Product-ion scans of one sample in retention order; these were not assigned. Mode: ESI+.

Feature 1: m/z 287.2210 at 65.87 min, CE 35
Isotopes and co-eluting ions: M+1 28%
98.884 [10]
125.002 [31]
138.909 [3]
160.982 [21]
162.956 [7]
174.992 [9]
186.906 [12]
188.866 [17]
214.142 [3]
216.204 [3]
223.074 [54]
224.951 [100]
227.140 [7]
231.093 [5]
251.041 [4]
255.255 [26]
269.131 [42]
270.235 [4]

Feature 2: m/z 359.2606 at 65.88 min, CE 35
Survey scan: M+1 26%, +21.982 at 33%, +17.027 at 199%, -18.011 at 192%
153.157 [3]
185.151 [3]
210.982 [5]
225.015 [2]
235.278 [2]
273.987 [5]
274.976 [2]
305.203 [4]
310.057 [3]
313.223 [4]
316.147 [3]
321.279 [3]
323.313 [6]
341.259 [100]
342.019 [2]

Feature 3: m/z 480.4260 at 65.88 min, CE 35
151.167 [7]
159.025 [9]
195.123 [7]
198.213 [8]
213.193 [14]
237.132 [7]
240.265 [11]
308.065 [6]
310.291 [11]
337.331 [16]
344.262 [12]
392.429 [13]
420.290 [7]
431.336 [7]
435.216 [7]
451.155 [7]
462.406 [100]
463.401 [8]

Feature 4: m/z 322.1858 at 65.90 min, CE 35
98.902 [6]
111.037 [22]
112.869 [6]
126.833 [4]
136.840 [5]
171.052 [4]
206.107 [4]
233.991 [4]
246.099 [5]
258.186 [4]
275.999 [4]
281.021 [6]
286.299 [10]
287.163 [4]
291.074 [6]
303.980 [100]
305.153 [22]
313.290 [3]

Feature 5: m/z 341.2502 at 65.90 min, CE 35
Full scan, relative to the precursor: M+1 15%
121.014 [4]
134.987 [4]
147.070 [2]
295.166 [2]
305.272 [4]
322.757 [6]
323.382 [100]

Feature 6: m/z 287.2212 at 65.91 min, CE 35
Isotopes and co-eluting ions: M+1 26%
124.939 [19]
160.867 [9]
163.033 [7]
175.065 [14]
186.996 [28]
189.011 [9]
212.803 [4]
222.955 [56]
224.968 [100]
227.237 [14]
229.046 [8]
241.215 [6]
243.123 [7]
250.977 [4]
255.194 [28]
259.269 [4]
269.016 [15]
270.175 [6]

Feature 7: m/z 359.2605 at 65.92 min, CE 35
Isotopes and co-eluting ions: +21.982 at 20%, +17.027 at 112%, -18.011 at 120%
131.165 [2]
159.127 [2]
199.108 [4]
211.079 [8]
234.810 [2]
237.154 [4]
242.849 [4]
257.229 [6]
261.053 [2]
268.009 [2]
289.115 [2]
299.232 [5]
313.232 [14]
314.267 [2]
318.077 [6]
323.376 [11]
341.291 [100]
342.221 [6]

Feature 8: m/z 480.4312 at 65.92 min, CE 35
157.094 [6]
170.979 [8]
240.229 [6]
259.275 [8]
267.102 [6]
289.085 [9]
350.284 [10]
367.276 [16]
386.727 [6]
392.259 [6]
417.113 [6]
421.252 [6]
422.330 [11]
434.329 [13]
443.195 [13]
444.887 [46]
462.322 [100]
463.150 [46]

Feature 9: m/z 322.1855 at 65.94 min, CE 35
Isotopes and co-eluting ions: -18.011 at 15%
94.937 [8]
110.955 [58]
114.919 [12]
123.115 [10]
124.998 [6]
131.001 [7]
141.035 [6]
149.064 [5]
191.928 [6]
219.982 [12]
227.036 [8]
264.257 [7]
277.871 [8]
280.984 [9]
286.007 [24]
286.910 [15]
304.148 [100]
305.047 [68]

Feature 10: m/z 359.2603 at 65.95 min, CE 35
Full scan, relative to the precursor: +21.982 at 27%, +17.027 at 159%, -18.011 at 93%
161.142 [3]
199.053 [4]
210.978 [5]
259.213 [4]
324.345 [3]
341.230 [100]
342.046 [14]
350.001 [4]

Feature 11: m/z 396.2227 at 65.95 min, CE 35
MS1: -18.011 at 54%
135.168 [5]
191.175 [4]
194.932 [7]
225.786 [4]
232.228 [5]
288.061 [5]
294.164 [5]
319.318 [5]
336.212 [9]
337.152 [8]
338.319 [24]
344.784 [5]
351.397 [11]
360.738 [5]
366.350 [7]
378.332 [100]
379.334 [5]
380.245 [7]

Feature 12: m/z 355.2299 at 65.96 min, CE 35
181.144 [2]
211.234 [2]
243.248 [5]
266.981 [5]
291.263 [3]
295.124 [3]
302.230 [4]
309.305 [4]
313.253 [2]
313.985 [16]
319.190 [5]
320.390 [2]
337.198 [100]

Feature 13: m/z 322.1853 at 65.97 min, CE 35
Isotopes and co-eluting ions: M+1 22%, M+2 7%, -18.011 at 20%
99.105 [11]
110.932 [26]
112.876 [6]
114.956 [3]
126.957 [5]
139.064 [4]
140.972 [5]
156.988 [4]
247.060 [4]
260.135 [8]
262.176 [6]
272.330 [4]
276.088 [9]
276.715 [3]
280.707 [7]
292.150 [5]
303.917 [100]
305.051 [37]

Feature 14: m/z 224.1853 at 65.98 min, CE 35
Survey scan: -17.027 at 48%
178.055 [4]
182.868 [100]
200.778 [5]
207.102 [73]
208.057 [19]
210.049 [2]

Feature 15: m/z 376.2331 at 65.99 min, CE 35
129.001 [10]
152.907 [10]
185.060 [15]
193.212 [8]
203.006 [11]
234.213 [9]
293.037 [21]
298.890 [7]
313.254 [11]
331.005 [15]
334.371 [27]
335.182 [7]
341.127 [19]
346.854 [8]
348.006 [25]
357.223 [20]
358.224 [100]
359.163 [59]

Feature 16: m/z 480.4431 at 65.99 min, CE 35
197.118 [20]
237.888 [12]
267.228 [10]
291.191 [10]
297.136 [15]
353.367 [9]
360.097 [27]
388.130 [19]
406.967 [22]
408.484 [9]
417.465 [35]
420.335 [23]
429.179 [20]
431.385 [14]
433.887 [11]
438.926 [10]
462.225 [82]
463.127 [100]

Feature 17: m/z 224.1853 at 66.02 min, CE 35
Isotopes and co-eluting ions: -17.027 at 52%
165.131 [2]
178.131 [5]
182.953 [100]
200.787 [5]
207.038 [78]
208.022 [20]
209.978 [3]

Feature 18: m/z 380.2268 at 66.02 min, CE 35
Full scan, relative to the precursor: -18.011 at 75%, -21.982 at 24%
152.971 [27]
166.967 [38]
203.960 [80]
244.163 [34]
256.276 [36]
264.964 [70]
275.153 [26]
292.190 [34]
296.188 [27]
304.331 [47]
317.057 [33]
322.363 [32]
323.034 [77]
326.240 [27]
336.248 [70]
338.740 [42]
359.835 [100]
365.820 [34]

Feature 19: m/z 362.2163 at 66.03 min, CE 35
167.011 [8]
168.958 [7]
179.120 [9]
184.007 [6]
184.930 [8]
217.983 [10]
227.130 [13]
260.245 [6]
273.142 [6]
277.212 [6]
280.173 [11]
284.238 [10]
285.113 [11]
316.366 [8]
318.314 [10]
326.899 [43]
344.283 [100]
345.073 [38]

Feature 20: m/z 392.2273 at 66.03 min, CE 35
148.984 [100]
149.981 [57]
167.066 [30]
204.103 [5]
259.242 [6]
278.812 [23]
280.022 [30]
316.164 [6]
320.161 [4]
328.042 [4]
332.384 [6]
333.339 [6]
343.293 [11]
356.062 [10]
357.097 [4]
360.699 [7]
374.283 [47]
375.139 [9]

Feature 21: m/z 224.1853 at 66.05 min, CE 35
177.959 [4]
182.920 [100]
200.841 [5]
207.001 [88]
208.015 [21]

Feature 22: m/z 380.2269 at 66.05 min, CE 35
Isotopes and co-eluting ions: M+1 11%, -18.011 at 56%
167.851 [7]
169.003 [7]
206.002 [6]
208.841 [10]
211.848 [8]
219.216 [12]
259.293 [11]
267.117 [5]
320.245 [19]
321.157 [12]
334.164 [6]
338.196 [16]
339.173 [15]
345.103 [7]
352.305 [7]
362.180 [100]
363.136 [49]
378.171 [5]

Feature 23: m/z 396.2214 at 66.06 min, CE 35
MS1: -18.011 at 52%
221.960 [7]
232.797 [2]
252.881 [4]
278.078 [4]
295.897 [3]
321.248 [3]
338.310 [11]
350.037 [5]
355.783 [7]
360.837 [16]
365.276 [2]
366.168 [3]
375.650 [4]
378.385 [100]
379.233 [30]

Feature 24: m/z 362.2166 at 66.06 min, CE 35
157.001 [13]
168.987 [30]
188.968 [12]
196.161 [13]
254.897 [9]
278.094 [9]
306.084 [20]
309.192 [12]
313.248 [22]
316.329 [16]
318.097 [11]
320.864 [14]
326.362 [25]
327.304 [23]
330.876 [35]
342.367 [17]
344.283 [100]
345.107 [53]

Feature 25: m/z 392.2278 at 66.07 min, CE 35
115.011 [8]
123.046 [9]
124.978 [5]
145.059 [6]
148.995 [100]
150.060 [58]
156.972 [8]
166.891 [31]
228.841 [5]
251.189 [7]
279.225 [30]
280.092 [26]
315.007 [7]
321.386 [10]
343.256 [13]
357.060 [14]
374.252 [39]
374.915 [18]

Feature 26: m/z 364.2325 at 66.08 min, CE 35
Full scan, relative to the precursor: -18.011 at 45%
106.847 [8]
113.091 [9]
141.126 [10]
205.071 [9]
261.035 [14]
262.139 [7]
276.249 [12]
288.316 [16]
306.366 [25]
315.118 [10]
320.385 [32]
326.890 [9]
327.786 [10]
328.683 [39]
335.271 [9]
340.834 [8]
346.137 [100]
347.096 [59]

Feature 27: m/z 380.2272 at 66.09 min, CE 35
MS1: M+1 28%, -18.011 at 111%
109.095 [5]
192.111 [7]
210.219 [9]
230.860 [18]
232.224 [5]
263.204 [15]
283.332 [5]
284.015 [5]
296.236 [9]
305.103 [6]
320.242 [15]
321.143 [11]
322.402 [9]
345.235 [7]
362.187 [100]
363.089 [63]
365.962 [5]
370.745 [7]

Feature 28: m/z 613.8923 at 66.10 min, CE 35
226.001 [38]
238.032 [51]
255.047 [93]
267.301 [35]
293.111 [46]
295.251 [42]
355.149 [39]
366.131 [44]
383.200 [100]
407.295 [42]
429.366 [31]
441.238 [65]
488.095 [45]
506.319 [77]
525.324 [30]
578.627 [86]
585.959 [53]
595.755 [94]

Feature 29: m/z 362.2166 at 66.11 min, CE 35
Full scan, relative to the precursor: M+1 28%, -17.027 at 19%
112.943 [15]
127.131 [8]
139.085 [11]
169.111 [10]
195.219 [10]
207.169 [10]
213.157 [8]
216.089 [26]
230.106 [14]
241.218 [12]
278.247 [11]
305.136 [10]
309.145 [10]
313.363 [15]
327.350 [15]
344.236 [100]
345.327 [22]
357.066 [12]

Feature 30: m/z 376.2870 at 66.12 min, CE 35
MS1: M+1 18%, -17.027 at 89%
137.061 [20]
145.054 [16]
151.069 [15]
155.055 [21]
237.157 [18]
271.057 [12]
292.102 [21]
294.291 [20]
311.302 [32]
317.113 [36]
330.295 [14]
331.242 [31]
334.871 [28]
341.128 [39]
345.728 [13]
358.266 [89]
359.110 [100]
367.765 [15]

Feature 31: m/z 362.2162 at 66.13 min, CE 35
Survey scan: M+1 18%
111.060 [8]
113.043 [7]
141.158 [7]
156.822 [13]
171.100 [6]
195.133 [6]
210.083 [10]
241.135 [7]
267.103 [6]
272.899 [6]
304.844 [11]
306.278 [13]
313.221 [6]
320.023 [33]
328.065 [10]
328.942 [17]
346.316 [100]
347.358 [7]

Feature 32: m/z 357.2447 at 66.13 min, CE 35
189.139 [2]
269.133 [2]
297.160 [3]
321.306 [8]
339.322 [100]
340.336 [2]

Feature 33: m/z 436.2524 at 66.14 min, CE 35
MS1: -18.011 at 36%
122.990 [21]
139.105 [16]
178.981 [15]
203.069 [29]
247.256 [15]
268.882 [21]
287.237 [20]
306.187 [12]
336.968 [25]
377.361 [40]
378.235 [21]
390.129 [15]
391.343 [46]
394.128 [15]
417.125 [19]
418.401 [100]
419.203 [15]
425.904 [14]

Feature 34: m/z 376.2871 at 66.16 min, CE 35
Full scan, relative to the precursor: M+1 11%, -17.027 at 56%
118.117 [7]
136.973 [13]
214.985 [8]
216.063 [9]
284.118 [7]
298.839 [18]
313.073 [21]
316.327 [9]
323.094 [25]
327.086 [11]
333.383 [10]
335.083 [18]
341.188 [31]
344.983 [19]
348.334 [13]
357.272 [14]
358.259 [17]
359.241 [100]

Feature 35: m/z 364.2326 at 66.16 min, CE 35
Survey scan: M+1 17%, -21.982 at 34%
115.031 [4]
122.910 [9]
138.982 [9]
164.190 [3]
200.179 [3]
238.206 [3]
245.263 [3]
248.302 [5]
264.301 [2]
273.806 [2]
277.348 [3]
306.209 [6]
318.990 [8]
321.306 [3]
341.245 [2]
345.169 [4]
346.197 [100]
346.843 [10]

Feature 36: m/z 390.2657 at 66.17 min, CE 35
114.992 [5]
123.109 [8]
183.133 [9]
190.957 [9]
239.188 [9]
246.926 [6]
302.107 [6]
306.907 [6]
330.225 [15]
341.348 [100]
344.884 [10]
353.159 [4]
354.911 [25]
359.066 [26]
363.364 [4]
372.313 [38]
373.146 [77]
379.074 [15]

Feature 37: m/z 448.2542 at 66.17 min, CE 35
148.971 [11]
201.165 [15]
202.059 [16]
204.900 [7]
238.196 [8]
281.285 [11]
339.019 [13]
357.000 [11]
384.980 [26]
386.230 [10]
388.398 [15]
398.829 [9]
402.131 [7]
403.253 [11]
412.213 [16]
412.997 [27]
430.269 [100]
431.132 [54]

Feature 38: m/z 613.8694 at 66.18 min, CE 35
269.179 [49]
293.206 [30]
309.126 [58]
333.298 [39]
341.082 [37]
345.341 [37]
367.266 [35]
379.119 [38]
393.373 [69]
397.478 [48]
407.256 [74]
423.361 [41]
424.886 [93]
468.871 [52]
568.199 [89]
570.762 [29]
571.993 [37]
595.929 [100]

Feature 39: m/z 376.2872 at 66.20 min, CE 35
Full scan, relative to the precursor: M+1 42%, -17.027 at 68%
123.064 [15]
139.099 [15]
171.007 [25]
197.057 [14]
234.183 [19]
238.093 [14]
313.163 [15]
327.142 [38]
330.199 [25]
334.886 [21]
340.409 [28]
341.310 [77]
345.167 [13]
348.205 [15]
355.206 [13]
358.212 [87]
359.102 [100]
361.118 [16]

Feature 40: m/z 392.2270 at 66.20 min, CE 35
113.048 [5]
120.962 [6]
122.980 [8]
148.925 [100]
150.009 [47]
167.086 [26]
168.035 [9]
252.231 [6]
278.864 [16]
280.025 [30]
310.304 [4]
340.926 [9]
343.161 [12]
355.956 [6]
361.150 [5]
371.725 [8]
374.226 [53]
375.008 [25]

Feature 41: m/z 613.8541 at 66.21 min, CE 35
290.897 [46]
311.249 [36]
318.160 [100]
323.361 [60]
367.004 [43]
412.413 [46]
419.837 [55]
423.261 [50]
439.231 [38]
498.853 [37]
523.130 [39]
525.471 [64]
527.830 [48]
545.179 [46]
575.567 [66]
581.563 [66]
595.204 [62]
596.794 [58]

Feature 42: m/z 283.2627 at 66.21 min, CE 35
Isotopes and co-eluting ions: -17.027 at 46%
94.980 [23]
108.952 [31]
121.155 [11]
123.004 [11]
135.051 [13]
138.971 [7]
149.086 [15]
151.181 [6]
163.117 [8]
165.056 [10]
168.982 [8]
195.134 [7]
209.181 [6]
225.065 [11]
227.188 [9]
265.239 [100]
266.264 [6]
267.114 [12]

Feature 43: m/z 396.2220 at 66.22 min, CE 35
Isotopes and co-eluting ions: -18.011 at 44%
123.002 [7]
146.080 [4]
164.985 [4]
236.204 [4]
260.231 [5]
293.995 [17]
308.268 [4]
319.193 [7]
338.302 [7]
347.352 [6]
350.212 [7]
351.995 [7]
353.391 [6]
355.213 [18]
359.887 [11]
377.358 [24]
378.076 [100]
379.060 [44]

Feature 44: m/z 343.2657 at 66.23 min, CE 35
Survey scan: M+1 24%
307.303 [4]
325.230 [100]

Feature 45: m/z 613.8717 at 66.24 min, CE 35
325.108 [29]
341.014 [30]
382.288 [37]
384.074 [35]
405.414 [42]
426.404 [27]
501.395 [33]
504.809 [36]
512.449 [26]
525.386 [51]
533.158 [26]
541.469 [32]
553.324 [100]
555.637 [42]
569.115 [41]
595.108 [43]
596.354 [64]
597.335 [40]

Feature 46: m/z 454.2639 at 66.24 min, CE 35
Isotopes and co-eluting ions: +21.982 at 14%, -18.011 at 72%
219.027 [12]
224.818 [13]
242.206 [21]
262.973 [14]
318.039 [16]
384.737 [16]
389.322 [12]
391.369 [24]
396.250 [13]
402.826 [15]
408.222 [31]
413.129 [36]
419.163 [17]
421.519 [38]
424.477 [19]
436.155 [100]
437.030 [54]
441.770 [18]

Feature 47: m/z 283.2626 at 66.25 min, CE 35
92.973 [10]
94.954 [19]
97.085 [5]
107.091 [5]
109.089 [23]
121.048 [12]
123.093 [6]
135.131 [25]
149.005 [13]
163.030 [7]
177.228 [8]
213.226 [8]
223.128 [5]
237.198 [6]
241.207 [9]
247.248 [50]
265.188 [100]
267.151 [19]

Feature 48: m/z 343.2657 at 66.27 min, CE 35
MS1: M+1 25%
307.366 [3]
325.240 [100]

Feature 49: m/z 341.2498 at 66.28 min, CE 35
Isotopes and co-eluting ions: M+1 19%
121.032 [3]
134.913 [3]
146.991 [3]
149.126 [3]
161.019 [2]
196.959 [2]
205.235 [3]
209.036 [3]
245.236 [3]
247.226 [7]
305.250 [5]
323.214 [100]

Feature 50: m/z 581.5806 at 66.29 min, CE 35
265.210 [39]
295.145 [38]
321.010 [44]
376.339 [79]
381.363 [90]
420.500 [85]
463.374 [51]
467.362 [42]
481.438 [57]
482.040 [37]
483.341 [51]
494.411 [43]
507.162 [51]
521.486 [44]
523.366 [41]
535.104 [56]
546.002 [39]
563.142 [100]

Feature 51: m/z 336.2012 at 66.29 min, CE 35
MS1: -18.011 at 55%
100.955 [12]
110.989 [8]
115.016 [8]
122.913 [27]
124.926 [6]
141.163 [6]
168.838 [23]
172.992 [6]
207.127 [11]
251.028 [20]
261.799 [7]
278.130 [14]
286.726 [15]
290.726 [6]
294.246 [12]
300.701 [21]
318.153 [100]
319.223 [67]

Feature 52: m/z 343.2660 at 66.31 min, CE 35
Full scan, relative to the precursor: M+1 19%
307.247 [4]
325.239 [100]

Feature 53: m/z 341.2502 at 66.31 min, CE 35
120.943 [3]
135.099 [3]
149.101 [3]
209.096 [2]
247.246 [7]
305.240 [4]
323.209 [100]

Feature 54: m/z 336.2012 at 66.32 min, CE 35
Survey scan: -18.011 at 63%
98.851 [12]
101.075 [9]
115.034 [8]
137.080 [7]
146.018 [7]
169.038 [22]
201.022 [9]
219.103 [7]
235.931 [8]
243.140 [11]
251.202 [9]
278.275 [8]
290.314 [9]
295.101 [7]
300.323 [7]
300.987 [33]
318.241 [100]
319.251 [53]

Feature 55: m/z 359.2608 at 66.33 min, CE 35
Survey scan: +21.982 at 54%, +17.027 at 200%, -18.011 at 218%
134.855 [2]
201.116 [2]
211.075 [4]
251.179 [4]
271.041 [2]
300.041 [3]
313.061 [5]
323.321 [19]
341.299 [100]
342.282 [4]

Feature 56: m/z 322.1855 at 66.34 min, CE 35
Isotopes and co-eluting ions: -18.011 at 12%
99.077 [6]
111.025 [33]
112.915 [4]
115.090 [4]
192.059 [4]
195.047 [4]
220.211 [5]
224.069 [4]
247.724 [3]
259.852 [11]
266.072 [6]
275.815 [16]
281.011 [7]
285.342 [7]
287.265 [5]
291.003 [4]
304.176 [100]
304.995 [13]

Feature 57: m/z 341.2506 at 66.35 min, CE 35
121.081 [2]
134.998 [4]
161.149 [2]
209.062 [2]
305.292 [5]
323.311 [100]

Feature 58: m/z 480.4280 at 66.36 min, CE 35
211.209 [22]
249.845 [14]
261.325 [15]
282.313 [17]
292.135 [12]
315.212 [12]
319.708 [12]
335.139 [15]
348.982 [15]
365.367 [14]
392.440 [11]
431.459 [18]
434.998 [43]
437.157 [18]
445.343 [25]
449.258 [14]
462.042 [100]
463.219 [26]

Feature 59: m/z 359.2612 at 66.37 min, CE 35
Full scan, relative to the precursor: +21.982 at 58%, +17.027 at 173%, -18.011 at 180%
133.072 [4]
149.129 [4]
196.830 [6]
199.126 [3]
251.105 [4]
263.159 [3]
268.944 [3]
271.003 [6]
293.953 [3]
296.952 [5]
299.320 [3]
313.302 [10]
317.723 [7]
321.162 [3]
323.281 [21]
324.009 [4]
341.267 [100]
342.974 [3]

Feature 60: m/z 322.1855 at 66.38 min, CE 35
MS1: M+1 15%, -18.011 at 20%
95.045 [9]
98.965 [4]
110.986 [18]
111.961 [3]
113.016 [12]
115.059 [4]
122.920 [13]
168.094 [4]
220.142 [3]
263.218 [3]
275.989 [8]
285.203 [5]
287.247 [7]
294.314 [3]
301.374 [5]
304.172 [100]
305.143 [8]
313.273 [6]

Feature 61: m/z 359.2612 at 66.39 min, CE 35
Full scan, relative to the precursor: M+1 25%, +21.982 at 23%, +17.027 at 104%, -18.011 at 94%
135.977 [3]
165.001 [3]
180.971 [3]
227.953 [4]
245.302 [3]
251.171 [5]
267.764 [5]
270.946 [4]
275.201 [4]
303.067 [3]
313.128 [6]
315.833 [4]
317.239 [4]
317.886 [4]
323.231 [19]
341.253 [100]
342.289 [3]
349.897 [7]

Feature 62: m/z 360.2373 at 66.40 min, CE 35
116.055 [14]
117.951 [3]
137.146 [6]
166.939 [3]
176.121 [5]
241.171 [6]
279.230 [5]
296.934 [9]
301.181 [10]
311.344 [11]
315.255 [7]
329.049 [10]
334.151 [5]
339.173 [4]
340.252 [7]
342.094 [100]
343.018 [28]
343.732 [7]

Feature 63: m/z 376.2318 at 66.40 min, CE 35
109.074 [38]
112.920 [13]
122.913 [15]
163.122 [16]
164.887 [19]
185.098 [12]
194.827 [22]
198.895 [15]
229.082 [12]
277.051 [46]
281.049 [13]
282.339 [15]
302.157 [18]
334.942 [19]
340.906 [70]
357.286 [17]
358.280 [95]
359.084 [100]

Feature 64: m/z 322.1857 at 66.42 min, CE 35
94.865 [4]
96.984 [8]
98.936 [13]
112.904 [12]
123.143 [4]
125.142 [4]
149.995 [5]
164.067 [3]
245.003 [3]
248.049 [3]
264.173 [5]
276.286 [3]
281.071 [4]
285.017 [3]
286.177 [16]
287.054 [6]
304.096 [100]
305.329 [10]

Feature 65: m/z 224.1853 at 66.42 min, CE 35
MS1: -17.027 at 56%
178.124 [4]
182.940 [100]
200.780 [5]
206.094 [4]
207.076 [79]
208.035 [19]
209.969 [2]

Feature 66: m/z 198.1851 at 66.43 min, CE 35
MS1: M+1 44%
67.061 [23]
68.949 [63]
72.031 [26]
78.969 [23]
80.954 [62]
82.876 [100]
86.024 [23]
92.995 [46]
95.030 [46]
96.961 [98]
99.968 [35]
106.996 [56]
111.010 [46]
114.002 [29]
121.011 [62]
125.079 [23]
128.073 [29]
163.066 [21]

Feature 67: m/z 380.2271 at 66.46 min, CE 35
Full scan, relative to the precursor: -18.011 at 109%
108.955 [4]
180.869 [4]
187.107 [6]
203.949 [4]
222.165 [5]
231.170 [9]
246.773 [13]
292.137 [14]
315.829 [5]
317.119 [7]
322.282 [9]
334.320 [6]
338.004 [6]
339.024 [21]
344.112 [12]
352.225 [13]
362.439 [100]
363.433 [20]

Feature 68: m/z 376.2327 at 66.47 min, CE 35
167.122 [15]
180.944 [32]
209.066 [34]
222.255 [15]
222.944 [14]
225.163 [13]
290.273 [20]
293.188 [22]
304.977 [12]
313.865 [13]
317.090 [15]
327.215 [83]
331.242 [14]
341.242 [54]
348.761 [17]
352.760 [25]
358.170 [100]
358.990 [91]

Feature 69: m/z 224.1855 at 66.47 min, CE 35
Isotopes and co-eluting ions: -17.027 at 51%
165.170 [3]
178.090 [3]
182.944 [100]
200.826 [6]
207.025 [72]
207.977 [17]

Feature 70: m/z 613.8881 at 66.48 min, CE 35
299.236 [33]
310.208 [24]
311.136 [33]
320.991 [23]
349.341 [33]
381.239 [42]
383.347 [50]
392.379 [21]
397.201 [27]
441.355 [23]
442.445 [20]
509.131 [35]
539.431 [52]
554.515 [36]
555.228 [21]
556.315 [19]
595.264 [41]
596.265 [100]

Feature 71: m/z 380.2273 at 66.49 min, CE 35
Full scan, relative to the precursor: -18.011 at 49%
197.107 [4]
209.832 [5]
215.268 [4]
218.935 [7]
236.092 [6]
255.155 [14]
279.178 [9]
292.252 [21]
310.360 [5]
321.199 [12]
329.182 [6]
334.346 [5]
336.865 [5]
339.069 [5]
352.096 [6]
362.182 [100]
363.409 [13]
371.418 [16]

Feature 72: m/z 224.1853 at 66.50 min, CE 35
179.996 [3]
182.932 [100]
200.861 [4]
206.983 [93]
208.083 [15]

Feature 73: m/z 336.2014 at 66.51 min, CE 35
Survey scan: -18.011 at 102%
101.001 [8]
110.913 [15]
113.092 [18]
114.947 [7]
123.073 [22]
168.948 [21]
177.041 [7]
200.994 [7]
206.097 [6]
208.755 [11]
211.233 [9]
278.040 [7]
292.894 [6]
293.790 [8]
295.155 [7]
300.866 [36]
318.299 [100]
318.963 [32]

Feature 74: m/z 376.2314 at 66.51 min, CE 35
157.034 [24]
221.271 [23]
225.275 [26]
226.744 [20]
292.977 [19]
302.076 [29]
309.212 [16]
313.203 [29]
323.084 [22]
326.784 [49]
330.381 [34]
339.904 [13]
340.880 [42]
356.152 [13]
358.269 [100]
359.330 [30]
363.698 [14]
367.735 [20]

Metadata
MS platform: LTQ-FT (Thermo Fisher Scientific)
Sample: blank or medium control
Dataset: LC-MS analysis of parsley
Repository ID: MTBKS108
